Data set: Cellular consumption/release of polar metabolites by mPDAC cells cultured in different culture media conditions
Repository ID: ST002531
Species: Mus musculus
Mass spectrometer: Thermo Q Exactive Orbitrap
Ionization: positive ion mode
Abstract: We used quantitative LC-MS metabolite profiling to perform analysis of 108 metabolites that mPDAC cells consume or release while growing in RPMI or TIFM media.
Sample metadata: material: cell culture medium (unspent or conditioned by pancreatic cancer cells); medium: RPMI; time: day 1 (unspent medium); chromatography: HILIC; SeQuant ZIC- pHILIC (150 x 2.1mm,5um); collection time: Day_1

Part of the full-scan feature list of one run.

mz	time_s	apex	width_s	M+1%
250.178	295	4.9e4	56	-
638.195	295	4.0e4	10	-
206.123	297	2.2e5	15	-
244.141	297	4.9e4	17	-
141.063	297	4.7e4	17	-
210.134	298	3.6e5	17	-
258.171	298	1.0e5	18	-
134.027	298	8.6e4	13	-
158.118	298	4.2e4	21	-
120.104	299	3.5e5	6	-
239.212	299	5.1e4	16	-
137.037	299	4.9e4	15	-
180.106	300	4.2e4	12	-
104.067	301	5.5e4	28	-
294.207	303	4.5e4	59	-
135.067	304	1.0e5	17	-
144.066	304	8.4e4	15	-
146.093	304	4.7e4	69	-
155.118	304	4.3e4	24	-
398.233	304	4.0e4	40	-
211.138	305	1.2e5	17	-
309.152	305	1.1e5	18	-
161.096	305	8.2e4	91	-
157.074	305	6.3e4	18	-
117.081	306	5.5e5	7	-
89.090	306	2.7e5	6	-
217.119	306	5.6e4	28	-
507.363	306	5.5e4	10	-
234.186	306	4.4e4	34	-
242.100	307	6.6e5	20	-
172.093	307	8.3e4	24	-
246.115	307	7.6e4	17	-
209.154	307	6.8e4	29	-
137.108	307	5.4e4	17	-
173.117	307	5.4e4	54	-
173.129	307	5.2e4	42	-
98.072	307	5.1e4	47	-
865.331	307	5.0e4	11	-
141.066	307	4.7e4	17	-
297.218	307	4.7e4	42	-
